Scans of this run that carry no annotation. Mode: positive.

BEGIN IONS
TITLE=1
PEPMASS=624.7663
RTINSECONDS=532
622.0289 100
623.0321 17
540.0063 10
393.9711 3
558.0162 3
END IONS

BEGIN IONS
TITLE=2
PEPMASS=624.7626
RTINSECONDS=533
622.0289 100
623.0315 17
624.7576 13
540.0048 6
393.9690 3
477.9886 3
END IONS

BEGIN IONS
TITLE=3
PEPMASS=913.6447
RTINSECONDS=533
302.2075 100
909.6194 92
244.1674 76
117.0899 72
621.4219 72
737.5012 71
157.1216 70
563.3704 66
115.0768 65
215.1451 64
910.6131 64
910.1187 53
175.1335 49
679.4687 45
295.2014 44
389.2648 44
665.4469 44
186.1255 43
273.1870 42
433.2801 41
505.3403 41
233.1733 40
266.1829 40
447.2962 39
795.5526 37
208.1382 33
911.6315 33
897.6133 32
291.2144 32
564.3740 32
360.7532 31
331.2367 31
781.5320 31
99.0797 29
735.4918 28
793.5305 28
END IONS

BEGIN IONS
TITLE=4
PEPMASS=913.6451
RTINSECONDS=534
909.6107 100
175.1333 91
910.6122 89
117.0916 85
679.4582 73
910.1082 72
244.1691 67
215.1468 66
447.2921 66
115.0756 62
737.5073 60
621.4154 59
302.2084 59
273.1893 58
563.3753 57
781.5336 54
389.2562 53
99.0798 53
723.4816 52
186.1221 50
795.5447 45
853.5792 44
549.3699 40
101.0969 40
331.2278 39
81.0303 39
665.4474 38
233.1750 38
505.3382 38
491.3219 37
295.2010 36
619.4004 34
911.6147 33
157.1246 33
266.1811 33
607.4071 31
END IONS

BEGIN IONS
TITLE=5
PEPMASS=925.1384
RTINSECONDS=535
925.1387 100
923.6279 11
922.6664 5
922.1506 5
175.1334 4
923.1536 3
157.1213 2
233.1750 2
291.2234 1
563.3779 1
159.1414 1
922.0103 1
117.0911 1
99.0797 1
101.0952 1
679.4637 1
244.1668 1
262.1936 1
389.2510 1
108.0875 1
911.6394 1
921.6570 1
921.6134 1
219.1629 1
284.2094 1
364.2676 1
215.1507 1
922.9947 1
505.3370 1
503.3208 1
795.5378 1
102.1005 1
277.2015 1
487.3249 1
END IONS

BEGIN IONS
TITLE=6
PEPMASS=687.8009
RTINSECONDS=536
687.7969 100
117.0906 6
115.0760 5
108.0854 5
101.0969 4
175.1316 4
685.8125 4
447.2935 3
685.5277 3
214.1551 3
166.1288 3
505.3368 3
424.2635 2
186.1216 2
215.1510 2
87.0449 2
233.1752 2
563.3786 2
607.4012 2
161.1156 2
686.1460 2
195.1437 2
243.1692 2
679.4661 2
209.1275 2
445.2708 2
405.2469 2
551.3415 2
99.0797 2
137.1060 2
244.1718 2
302.2051 1
506.3334 1
END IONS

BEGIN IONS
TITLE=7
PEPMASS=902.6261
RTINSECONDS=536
902.6220 100
900.1384 4
175.1317 4
900.6516 4
117.0887 4
233.1752 3
115.0743 3
99.0817 2
101.0957 2
291.2135 2
157.1234 2
204.1531 2
899.6542 1
262.1983 1
349.2599 1
159.1391 1
87.0428 1
108.0836 1
137.1053 1
505.3403 1
166.1284 1
679.4693 1
284.2099 1
407.3035 1
621.4196 1
843.8882 1
255.1895 1
197.1464 1
320.2384 1
447.2895 1
219.1581 1
313.2297 1
899.1309 1
292.2173 1
378.2732 1
898.6806 1
END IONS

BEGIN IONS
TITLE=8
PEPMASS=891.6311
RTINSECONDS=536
244.1667 100
273.1861 98
117.0905 91
621.4173 76
737.5028 74
679.4581 64
175.1334 61
215.1467 58
795.5458 54
447.2927 50
505.3399 49
331.2300 42
302.2083 42
186.1242 41
157.1227 40
563.3741 39
99.0794 38
233.1715 38
389.2581 37
101.0952 36
888.1024 35
619.4010 28
888.5955 28
887.5948 28
87.0424 27
445.2786 26
235.1606 25
302.7130 25
735.4880 24
214.1389 24
561.3624 23
853.5768 23
81.0327 22
360.2483 22
115.0778 21
331.7271 21
END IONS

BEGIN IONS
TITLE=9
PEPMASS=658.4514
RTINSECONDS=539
658.4443 100
175.1333 7
137.1060 7
117.0912 5
233.1747 5
99.0797 4
166.1294 4
115.0767 4
186.1223 4
656.4526 3
447.2867 3
273.1856 3
505.3298 3
108.0851 3
215.1488 3
579.3735 2
157.1198 2
405.2411 2
448.2898 2
237.1573 2
177.1208 2
654.9636 2
549.3605 2
389.2523 2
463.2885 2
478.3110 2
329.1920 2
506.3321 2
253.8499 2
302.2109 2
196.1437 2
END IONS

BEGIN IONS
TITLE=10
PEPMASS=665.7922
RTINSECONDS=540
175.1322 100
117.0898 97
115.0733 86
663.4394 74
233.1768 71
609.7440 69
99.0806 67
424.2722 64
305.8733 63
663.1044 52
609.4105 48
87.0438 48
267.1765 44
157.1250 43
475.3034 43
395.2497 42
380.2481 41
662.7642 39
273.1866 39
281.8530 38
389.2489 37
417.2671 37
81.0318 36
101.0939 35
505.3426 35
361.2199 34
453.2916 34
561.3549 34
258.1720 32
491.3191 31
331.2281 31
342.2036 31
137.1052 31
286.8555 30
351.2361 29
253.1714 29
END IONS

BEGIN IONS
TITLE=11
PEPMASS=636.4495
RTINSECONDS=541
117.0908 100
175.1323 81
115.0735 61
108.0847 54
633.4171 53
233.1711 53
633.7554 48
247.8253 38
248.1684 38
634.4268 38
87.0446 36
447.2889 36
99.0811 36
137.1081 34
267.1795 33
634.0909 33
166.1272 28
505.3249 25
157.1204 24
195.1496 24
496.8286 22
563.3647 22
81.0299 22
313.1957 22
101.0566 20
445.2715 19
467.3030 18
503.3219 17
495.3148 16
518.3427 16
632.9475 15
118.0955 14
219.1677 14
282.1880 14
489.3366 14
621.4997 14
END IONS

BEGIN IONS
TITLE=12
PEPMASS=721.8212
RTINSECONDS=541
721.8159 100
117.0892 10
166.1290 8
233.1781 7
293.2092 6
175.1304 6
667.4340 5
505.3302 5
137.1067 5
101.0956 5
99.0791 5
108.0839 4
664.4311 4
719.8419 4
116.0807 4
101.0598 4
719.5098 4
434.2893 4
585.3908 4
131.0691 4
719.5581 4
224.1704 4
249.1737 4
81.0317 3
658.4424 3
467.2922 3
711.4770 3
263.2531 3
677.4430 3
719.2495 3
273.1697 3
449.3156 3
360.2287 3
389.2541 3
END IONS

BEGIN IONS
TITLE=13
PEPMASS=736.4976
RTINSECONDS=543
736.4948 100
734.5020 9
117.0908 9
734.8417 7
108.0842 6
99.0799 6
682.7830 6
137.1070 6
175.1391 5
89.0615 5
115.0745 5
678.1188 5
733.5353 5
215.1431 4
293.1977 4
133.0857 4
447.2942 4
157.1200 4
186.1240 4
214.1459 3
233.1760 3
157.1023 3
302.2037 3
679.4533 3
477.3073 3
505.3238 3
610.3777 3
159.1362 3
561.3586 3
706.8073 3
103.0721 3
407.0343 3
195.1430 2
700.4552 2
667.4458 2
680.4666 2
END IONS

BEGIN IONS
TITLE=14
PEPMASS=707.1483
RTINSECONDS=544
707.1434 100
117.0909 12
705.4927 10
108.0859 8
233.1748 7
137.1045 7
175.1322 6
157.1232 6
87.0429 5
115.0767 5
551.3438 4
99.0794 4
291.2151 4
619.4025 4
621.4205 3
505.3407 3
369.2642 3
335.2089 3
389.2435 3
166.1274 3
215.1472 3
195.1495 3
161.1154 3
703.5522 3
244.1615 3
447.2851 3
623.3964 3
431.2845 2
371.2437 2
705.1489 2
324.7241 2
703.4551 2
159.1364 2
206.1395 2
704.4905 2
END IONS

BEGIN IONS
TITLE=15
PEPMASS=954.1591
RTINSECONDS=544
954.1583 100
952.6472 14
951.6791 6
175.1308 4
951.1753 4
233.1731 3
291.2095 3
117.0907 2
952.1739 2
157.1240 2
219.1624 2
737.4938 2
101.0953 2
115.0740 2
81.0291 1
197.1150 1
292.2173 1
952.5623 1
204.1432 1
853.6042 1
253.1753 1
599.4371 1
215.1625 1
872.5826 1
333.2311 1
563.3730 1
723.4985 1
952.0605 1
99.0810 1
413.2860 1
699.4604 1
911.6245 1
204.1620 1
369.2554 1
503.3134 1
604.9175 1
END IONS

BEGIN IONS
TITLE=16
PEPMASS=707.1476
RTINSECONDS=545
707.1427 100
117.0902 14
705.4891 8
175.1317 7
108.0861 6
233.1761 6
195.1494 5
705.1541 5
166.1277 4
704.4742 4
186.1228 3
137.1094 3
563.3760 3
99.0784 3
215.1429 2
703.4981 2
157.1216 2
679.4520 2
302.2104 2
115.0759 2
447.2924 2
87.0429 2
244.1608 2
704.9902 2
81.0313 2
273.1834 2
101.0945 2
648.4417 2
658.4417 2
103.0776 2
253.8387 2
291.2180 2
204.1561 2
477.3017 2
621.4200 1
133.0838 1
END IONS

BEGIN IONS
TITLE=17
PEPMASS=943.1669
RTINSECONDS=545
273.1857 100
939.1300 95
175.1322 93
215.1436 88
117.0898 87
505.3337 80
938.6301 66
939.6326 61
737.4975 60
244.1650 60
853.5942 59
679.4654 59
101.0976 56
295.1980 55
897.6033 54
157.1205 54
186.1229 53
723.4884 52
621.4185 49
622.4189 49
353.2416 48
360.2509 47
371.2499 46
839.5585 45
302.2082 44
273.6973 41
738.5059 41
506.3363 40
795.5413 39
208.1349 38
447.2924 35
447.3172 35
943.1760 34
266.1782 33
159.1385 32
563.3792 32
END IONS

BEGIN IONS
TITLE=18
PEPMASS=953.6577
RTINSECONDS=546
953.6555 100
951.6776 4
951.1739 3
389.2688 3
175.1326 2
950.6665 2
679.4731 1
215.1455 1
244.1681 1
159.1355 1
491.3168 1
115.0750 1
563.3706 1
291.2180 1
226.1694 1
505.3282 1
723.5048 1
738.4984 1
952.1066 1
445.2727 1
549.3583 1
897.6129 1
349.2668 1
99.0788 1
157.1169 1
853.5845 1
233.1727 1
621.4302 1
166.1290 1
949.6758 1
418.3021 1
622.4208 1
235.1570 1
387.2267 1
476.3386 1
101.0947 1
END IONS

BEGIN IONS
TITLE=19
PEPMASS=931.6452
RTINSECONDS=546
931.6425 100
117.0905 5
233.1743 5
115.0764 4
157.1222 4
291.2197 4
101.0973 4
175.1338 4
737.4969 3
929.6849 3
929.1451 3
929.6428 3
255.1846 2
273.1877 2
349.2491 2
506.3491 2
679.4618 2
87.0422 2
99.0798 2
349.2781 2
137.1025 2
262.1941 2
145.1065 2
108.0872 2
447.2884 2
226.1670 2
599.4477 2
621.4218 2
677.4429 2
331.2285 2
215.1615 2
159.1360 1
204.1561 1
541.4055 1
235.1612 1
284.2208 1
END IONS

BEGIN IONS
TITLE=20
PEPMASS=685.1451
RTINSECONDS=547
117.0906 100
108.0867 68
682.4503 57
409.2679 56
683.4849 51
628.7604 49
682.7840 46
233.1760 44
505.3326 44
446.2841 42
99.0840 41
81.0300 41
629.4303 41
682.1214 38
137.1061 36
445.2802 36
629.0966 36
175.1343 34
101.0971 32
157.1241 32
683.4407 28
291.2228 28
373.2389 27
395.2497 27
273.1870 27
89.0566 26
431.2805 26
195.1490 26
115.0769 25
475.3074 25
481.3293 24
186.1240 23
447.2617 22
253.1541 21
371.2419 21
683.5504 21
END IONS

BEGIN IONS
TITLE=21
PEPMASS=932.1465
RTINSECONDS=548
932.1446 100
930.6346 20
929.6604 5
117.0915 4
929.1604 4
233.1727 3
108.0863 3
115.0748 2
563.3771 2
175.1327 2
291.2146 2
930.1511 1
679.4492 1
284.2068 1
166.1296 1
262.1812 1
99.0798 1
197.1459 1
928.1463 1
928.6472 1
852.0824 1
360.2494 1
852.5704 1
505.3386 1
748.5380 1
920.6573 1
835.5665 1
853.5956 1
224.1722 1
226.1721 1
101.0900 1
159.1338 1
371.2394 1
912.6463 1
204.1621 1
738.4869 1
END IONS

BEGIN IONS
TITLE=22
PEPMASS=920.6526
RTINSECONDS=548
679.4589 100
563.3748 96
505.3362 88
117.0910 87
916.6180 85
795.5417 81
737.5011 77
621.4217 75
157.1219 74
115.0746 74
447.2931 73
917.1218 73
215.1422 71
244.1666 71
853.5842 67
186.1230 63
273.1862 63
389.2518 58
331.2296 56
175.1327 53
99.0803 52
302.2076 50
233.1756 48
917.6237 44
677.4484 43
185.1160 43
243.1581 42
313.2004 36
360.2568 36
561.3600 35
159.1401 33
564.3818 32
619.4064 32
445.2726 31
738.5010 30
918.1354 30
END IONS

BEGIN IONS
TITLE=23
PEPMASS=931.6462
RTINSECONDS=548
931.6431 100
929.6630 6
929.1657 3
175.1342 3
115.0758 2
117.0917 2
233.1764 2
101.0956 2
166.1295 2
928.6616 1
226.1698 1
99.0796 1
262.1969 1
291.2161 1
157.1248 1
853.5829 1
161.1166 1
795.5493 1
928.1570 1
563.3721 1
159.1387 1
737.5043 1
930.0480 1
878.2427 1
284.2122 1
679.4547 1
447.2981 1
679.4978 1
909.6142 1
920.6409 1
378.2828 1
215.1646 1
255.1889 1
389.2647 1
738.4980 1
END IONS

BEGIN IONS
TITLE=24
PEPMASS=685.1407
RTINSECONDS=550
117.0902 100
628.7681 74
629.0957 63
683.4818 46
175.1297 44
157.1232 43
447.2894 42
683.5355 38
99.0810 37
682.4720 35
108.0859 33
629.4402 32
233.1728 31
682.7963 29
446.2844 28
438.2915 27
409.2688 27
195.1468 25
291.2161 24
248.1655 24
505.3362 24
115.0764 24
389.2490 23
101.0964 23
682.1094 22
563.3818 22
311.2074 22
637.4158 21
445.2803 20
166.1311 20
417.2606 20
629.7633 20
475.3091 20
467.3146 18
661.4542 18
402.2548 18
END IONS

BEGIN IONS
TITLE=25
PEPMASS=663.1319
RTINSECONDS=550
117.0918 100
233.1768 94
137.1062 79
108.0855 72
186.1230 71
175.1304 64
447.2924 62
99.0791 50
115.0744 49
661.4761 43
505.3344 41
166.1292 39
331.2213 38
563.3861 36
87.0439 35
173.1176 35
419.2564 33
204.1581 32
229.8265 31
195.1466 30
195.8051 28
495.2708 28
291.2189 27
301.2038 27
659.4786 26
130.0982 26
389.2512 24
249.1730 23
157.1257 23
159.1213 23
244.1646 23
302.2104 22
185.1202 22
545.3581 22
313.1970 22
215.1395 21
END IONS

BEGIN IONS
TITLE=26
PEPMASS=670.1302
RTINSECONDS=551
117.0916 100
175.1329 69
667.7749 68
233.1746 68
115.0745 61
99.0798 56
108.0856 51
667.4439 43
81.0303 41
409.2675 35
247.8300 33
447.2920 30
215.1452 28
87.0438 28
257.8330 27
511.8356 27
301.2010 27
665.4421 26
101.0947 26
431.2787 25
186.1241 24
438.2895 24
273.1841 23
204.1550 23
291.2140 22
179.1165 21
668.4439 21
380.2431 21
668.1135 21
431.7805 20
137.1052 20
564.3806 19
82.0346 19
505.3391 19
243.1567 18
453.2897 18
END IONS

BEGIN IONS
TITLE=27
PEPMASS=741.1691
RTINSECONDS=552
741.1643 100
117.0921 14
739.5120 10
175.1334 10
233.1743 9
692.4691 9
108.0842 7
738.5088 6
99.0808 6
137.1053 6
166.1260 5
447.2888 5
115.0764 5
723.4922 5
739.1753 4
231.1565 4
157.1175 4
214.1342 4
726.4828 4
118.0935 4
195.1560 4
429.2891 4
391.2393 3
710.8089 3
389.2572 3
737.5035 3
81.0305 3
489.3081 3
623.3984 3
177.1146 3
434.2811 3
562.3791 3
683.4465 3
END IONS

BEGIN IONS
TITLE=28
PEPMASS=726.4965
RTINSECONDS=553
726.4897 100
723.4921 13
117.0928 12
115.0747 8
724.4885 8
722.4963 8
175.1377 7
108.0853 6
99.0776 6
273.1909 6
137.1072 5
233.1719 5
215.1468 5
87.0455 5
724.8387 5
205.1434 5
388.2447 4
505.3290 4
166.1279 4
237.1617 4
235.1613 4
471.3243 4
707.4674 4
612.3801 3
408.3017 3
561.3550 3
724.5892 3
544.3763 3
621.4199 3
724.1635 3
219.1584 3
320.8855 3
366.2333 3
256.8440 3
475.3072 3
END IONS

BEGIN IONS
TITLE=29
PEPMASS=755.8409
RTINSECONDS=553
755.8417 100
753.5105 6
87.0442 5
752.4858 5
117.0918 5
99.0807 5
754.1768 5
101.0955 4
175.1317 4
191.1292 4
137.1053 4
244.1654 3
224.1641 3
349.2606 3
709.4626 3
108.0893 3
754.0845 3
115.0693 3
697.1330 3
621.4213 3
753.8545 3
215.1438 3
577.3729 3
159.1342 3
386.2201 3
754.2424 3
204.1489 3
701.7973 3
200.1235 2
503.3223 2
491.5088 2
172.2183 2
186.1232 2
END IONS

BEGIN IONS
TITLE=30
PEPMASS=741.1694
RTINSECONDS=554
741.1655 100
739.5121 6
115.0749 6
117.0897 6
739.1759 5
99.0799 4
439.2758 4
133.0835 4
81.0312 3
692.4656 3
687.1121 3
108.0860 3
224.1675 3
175.1333 3
243.1586 3
447.2870 3
157.1136 2
219.1595 2
375.2364 2
695.4600 2
700.4517 2
738.5047 2
233.1750 2
244.1714 2
173.1140 2
686.7913 2
279.1992 2
692.1350 2
239.1534 2
309.2320 2
719.4521 2
598.8914 2
283.1768 2
561.3762 2
271.1545 2
679.4541 2
END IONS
